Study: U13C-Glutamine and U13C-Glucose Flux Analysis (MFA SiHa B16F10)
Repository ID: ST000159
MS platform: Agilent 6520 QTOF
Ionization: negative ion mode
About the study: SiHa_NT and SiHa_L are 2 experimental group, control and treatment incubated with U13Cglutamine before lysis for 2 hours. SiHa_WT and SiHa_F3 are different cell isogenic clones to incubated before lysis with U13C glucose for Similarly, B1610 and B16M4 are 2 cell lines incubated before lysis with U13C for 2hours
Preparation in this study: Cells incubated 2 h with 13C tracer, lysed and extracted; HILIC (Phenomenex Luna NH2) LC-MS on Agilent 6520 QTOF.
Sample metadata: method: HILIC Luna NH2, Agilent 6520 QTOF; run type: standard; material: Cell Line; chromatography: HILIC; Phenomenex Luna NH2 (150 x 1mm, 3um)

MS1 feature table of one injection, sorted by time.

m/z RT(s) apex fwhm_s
510.896 1164 1.7e3 11
398.864 1165 3.1e3 88
391.965 1165 2.6e3 14
612.780 1165 2.3e3 63
417.842 1165 1.9e3 66
246.941 1165 1.8e3 33
579.746 1165 1.3e3 30
197.903 1166 2.3e3 462
216.913 1166 2.1e3 73
193.056 1166 1.5e3 23
928.593 1166 1.4e3 8
441.804 1167 2.2e3 36
968.007 1167 2.1e3 8
1001.930 1167 1.6e3 34
482.962 1167 1.4e3 15
257.873 1167 1.4e3 27
683.180 1167 1.3e3 15
310.346 1167 1.3e3 11
196.991 1167 1.1e3 16
258.925 1168 2.7e3 11
674.707 1168 1.5e3 20
503.765 1169 1.1e3 10
511.813 1170 1.8e3 42
314.987 1170 1.6e3 16
346.019 1171 1.6e3 13
512.806 1172 1.4e3 55
639.713 1173 1.6e3 57
929.583 1173 1.2e3 31
537.793 1173 1.2e3 22
999.929 1174 1.9e3 45
257.951 1174 1.3e3 8
631.210 1174 1.2e3 52
610.737 1176 1.8e3 315
1006.558 1176 1.6e3 98
318.908 1176 1.5e3 16
508.262 1176 1.1e3 23
492.000 1176 1.1e3 7
673.709 1177 2.5e3 32
766.693 1177 1.4e3 18
611.761 1177 1.1e3 8
482.958 1178 1.7e3 91
317.925 1178 1.6e3 77
409.304 1178 1.5e3 55
501.769 1179 2.5e3 155
451.933 1179 1.5e3 50
442.803 1179 1.4e3 26
258.871 1179 1.1e3 32
751.680 1180 2.7e3 351
997.019 1180 2.3e3 20
215.914 1181 2.6e3 156
283.970 1181 1.1e3 14
375.864 1183 1.2e3 34
207.069 1183 1.2e3 53
399.843 1184 3.0e3 13
313.990 1184 2.7e3 18
752.683 1184 1.8e3 15
456.832 1185 3.0e3 11
983.008 1185 1.7e3 26
246.942 1185 1.6e3 10
1007.558 1185 1.4e3 17
364.821 1185 1.1e3 15
997.030 1186 2.2e3 13
752.672 1186 1.7e3 39
323.867 1186 1.6e3 44
236.924 1186 1.5e3 9
495.795 1186 1.5e3 9
692.713 1186 1.4e3 63
379.318 1186 1.3e3 8
767.688 1186 1.2e3 14
806.994 1186 1.1e3 77
866.010 1186 1.1e3 7
277.879 1187 2.0e3 64
561.742 1187 1.7e3 33
156.945 1187 1.6e3 161
423.794 1187 1.5e3 33
482.962 1187 1.4e3 11
640.712 1187 1.3e3 142
314.983 1188 1.7e3 71
196.991 1188 1.5e3 22
510.886 1189 1.7e3 7
506.816 1189 1.1e3 13
391.967 1190 2.6e3 52
476.844 1191 2.5e3 7
501.776 1191 2.3e3 13
448.849 1191 1.8e3 13
649.216 1191 1.4e3 107
318.907 1191 1.2e3 6
280.363 1191 1.2e3 36
338.897 1192 3.1e3 10
193.054 1192 1.4e3 105
997.012 1193 2.3e3 24
674.705 1193 1.4e3 16
399.842 1194 2.9e3 7
692.721 1194 1.1e3 13
401.829 1194 1.1e3 31
322.869 1195 3.0e3 16
889.627 1195 1.2e3 9
441.801 1196 2.1e3 71
561.737 1196 1.8e3 45
811.647 1198 2.1e3 41
